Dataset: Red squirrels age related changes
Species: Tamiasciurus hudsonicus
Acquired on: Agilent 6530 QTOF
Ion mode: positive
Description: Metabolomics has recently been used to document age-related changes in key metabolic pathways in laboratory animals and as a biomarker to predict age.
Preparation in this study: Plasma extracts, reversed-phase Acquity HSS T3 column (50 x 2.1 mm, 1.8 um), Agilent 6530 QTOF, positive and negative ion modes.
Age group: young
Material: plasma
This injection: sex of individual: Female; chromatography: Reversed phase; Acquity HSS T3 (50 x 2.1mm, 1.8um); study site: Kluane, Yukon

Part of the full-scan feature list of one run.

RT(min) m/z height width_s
25.61 844.614 8.7e3 6
25.61 862.627 8.5e3 6
25.61 884.601 4.7e3 6
25.61 823.079 4.1e3 4
25.62 174.958 4.9e3 11
25.62 840.625 3.6e3 3
25.63 880.560 3.3e3 6
25.64 826.602 5.3e3 5
25.64 824.086 3.3e3 5
25.65 605.314 7.8e3 5
25.65 182.971 5.2e3 14
25.66 427.774 6.6e3 5
25.66 816.087 4.8e3 5
25.66 426.776 1.3e4 4
25.66 815.607 6.9e3 9
25.67 812.090 7.4e3 4
25.67 815.095 4.6e3 5
25.67 821.083 3.5e3 7
25.68 396.764 6.4e3 5
25.69 785.651 1.4e4 6
25.74 421.771 4.9e3 9
25.75 807.590 1.9e4 8
25.75 799.596 8.4e3 4
25.75 817.076 7.7e3 7
25.75 809.087 5.8e3 8
25.75 435.283 4.7e3 11
25.76 339.183 8.2e3 10
25.76 506.361 1.7e4 9
25.76 405.789 7.0e3 10
25.76 746.570 5.3e3 5
25.76 802.605 3.7e3 6
25.76 833.092 3.1e3 8
25.77 841.605 3.2e3 10
25.79 860.613 1.9e4 10
25.79 752.555 9.2e3 5
25.79 438.791 4.9e3 9
25.79 872.572 4.3e3 14
25.80 890.543 3.2e3 18
25.81 619.295 9.8e3 23
25.81 835.609 4.7e3 16
25.81 929.546 3.5e3 13
25.82 834.627 8.4e3 5
25.82 878.583 4.2e3 10
25.83 822.630 1.4e4 7
25.83 833.641 1.1e4 5
25.83 786.604 1.0e4 39
25.83 782.574 3.9e3 8
25.83 864.627 3.5e3 8
25.84 844.617 9.3e3 7
25.84 804.577 3.1e3 12
25.85 689.517 9.4e3 5
25.85 868.558 7.2e3 10
25.86 802.606 5.7e3 12
25.86 776.592 3.3e3 5
25.86 780.583 9.1e3 7
25.88 842.603 1.4e4 6
25.88 799.636 4.2e3 9
25.88 863.624 3.3e3 5
25.89 884.605 3.8e3 7
25.90 760.609 4.0e3 7
25.90 665.515 3.5e3 8
25.91 800.577 6.0e3 5
25.92 778.575 1.1e4 5
25.92 817.644 6.6e3 18
25.93 872.610 5.4e3 4
25.93 774.647 3.9e3 7
25.93 899.698 3.3e3 8
25.95 826.627 6.3e3 18
25.95 850.631 5.9e3 7
25.95 851.672 3.8e3 7
25.95 837.108 3.4e3 4
25.97 833.600 4.9e3 14
25.98 894.574 7.8e3 16
25.99 904.596 4.2e3 17
26.00 426.793 1.6e4 14
26.00 848.616 7.4e3 12
26.02 849.109 3.9e3 7
26.03 918.567 5.2e3 8
26.04 438.793 8.5e3 6
26.09 647.326 6.4e3 11
26.11 605.312 4.2e3 8
26.11 430.796 4.2e3 6
26.11 605.319 3.7e3 8
26.12 648.328 3.5e3 11
26.13 803.606 5.7e3 4
26.13 852.665 3.9e3 4
26.15 780.589 1.9e4 6
26.15 409.770 3.6e3 6
26.16 864.648 5.3e3 9
26.16 886.625 3.9e3 8
26.17 798.636 1.3e4 11
26.17 799.649 7.4e3 13
26.19 616.564 1.2e4 6
26.19 594.583 4.9e3 5
26.19 919.734 4.9e3 22
26.19 205.988 3.4e3 250
26.20 756.590 6.1e3 7
26.20 619.529 4.7e3 6
26.21 665.585 6.6e3 4
26.21 650.574 4.1e3 6
26.21 828.646 3.7e3 8
26.21 601.520 1.4e4 6
26.21 664.591 1.2e4 6
26.21 329.242 5.4e3 6
26.21 657.488 3.4e3 7
26.22 182.970 6.5e3 84
26.22 770.608 3.4e3 6
26.23 748.621 7.1e3 6
26.23 772.620 6.4e3 8
26.23 569.369 5.2e3 5
26.24 691.529 6.2e3 6
26.26 730.576 4.1e3 7
26.27 802.631 1.6e4 8
26.28 852.704 4.3e3 22
26.29 906.763 4.7e3 39
26.31 905.763 5.8e3 50
26.32 851.708 5.5e3 39
26.32 665.512 5.2e3 2
26.34 664.601 3.3e3 10
26.35 928.748 5.9e3 56
26.37 893.743 4.4e3 40
26.39 369.352 1.3e4 109
26.40 892.739 4.4e3 36
26.41 927.743 7.9e3 62
26.41 689.569 3.6e3 16
26.42 920.759 4.7e3 46
26.46 877.733 3.6e3 22
26.46 841.653 3.3e3 14
26.47 406.796 4.6e3 8
26.48 796.621 1.8e4 6
26.48 862.629 4.6e3 9
26.48 605.315 4.0e3 6
26.48 185.988 3.1e3 71
26.49 809.650 1.7e4 6
26.49 810.642 1.1e4 5
26.49 824.652 8.7e3 8
26.49 846.639 6.2e3 6
26.50 413.311 7.5e3 7
26.50 732.589 6.8e3 7
26.51 591.496 7.0e3 6
26.51 864.639 3.7e3 4
26.51 782.597 4.6e3 6
26.54 608.998 3.3e3 52
26.61 790.635 8.8e3 8
26.61 812.615 5.4e3 9
26.62 835.667 9.8e3 6
26.63 426.319 6.5e3 7
26.64 667.529 8.9e3 12
26.66 605.477 5.1e3 8
26.66 894.751 3.4e3 66
26.67 922.782 3.2e3 61
26.79 749.550 8.2e3 14
26.79 577.520 5.0e3 6
26.81 816.650 1.5e4 13
26.83 924.800 3.7e3 63
26.84 824.655 5.8e3 8
26.84 838.634 5.3e3 13
26.86 900.715 1.5e4 63
26.86 782.597 3.6e3 7
26.88 896.769 5.4e3 60
26.90 667.530 8.9e3 7
26.94 800.656 4.1e3 17
26.94 904.795 3.9e3 5
27.01 875.711 4.9e3 96
27.10 638.573 7.9e3 7
27.11 603.536 1.0e4 7
27.11 666.606 5.9e3 7
27.11 330.250 5.1e3 6
27.14 693.549 5.4e3 8
27.19 801.683 5.6e3 10
27.27 182.972 5.3e3 7
27.32 888.651 4.5e3 9
27.32 866.668 1.3e4 9
27.32 452.807 3.2e3 4
27.43 878.746 4.7e3 86
27.45 842.665 9.8e3 10
27.45 864.648 3.2e3 9
27.48 182.972 6.0e3 95
27.48 155.003 3.3e3 150
27.50 393.298 3.9e3 69
27.59 644.596 1.1e4 7
27.64 877.748 7.7e3 65
27.70 876.789 6.3e3 110
27.73 167.069 3.7e3 122
27.77 883.764 1.6e4 102
27.79 147.954 3.2e3 145
27.82 182.974 5.4e3 7
27.91 884.768 3.6e3 99
27.97 815.700 8.5e3 10
28.01 899.747 3.6e3 10
28.05 619.528 4.5e3 7
28.05 906.784 3.5e3 37
28.16 885.677 3.4e3 3
28.29 898.770 6.3e3 30
28.32 633.508 1.1e4 8
28.42 886.679 3.7e3 60
28.44 645.543 1.1e4 8
28.46 927.799 3.6e3 56
28.47 898.782 6.8e3 50
28.49 899.776 4.9e3 67
28.50 885.680 5.4e3 53
28.50 857.517 3.9e3 34
28.51 847.588 4.1e3 8
28.57 926.809 5.1e3 62
28.74 659.525 4.9e3 11
28.74 861.660 4.6e3 19
28.84 919.723 3.6e3 88
29.07 182.973 5.6e3 24
29.12 949.730 5.9e3 61
29.16 950.734 3.8e3 65
29.17 926.770 4.2e3 12
29.19 922.759 4.1e3 26
29.23 921.752 6.4e3 26
29.37 878.809 3.4e3 49
29.50 878.792 3.4e3 16
29.56 182.973 5.4e3 25
29.57 672.623 4.0e3 10
29.62 167.069 3.9e3 57
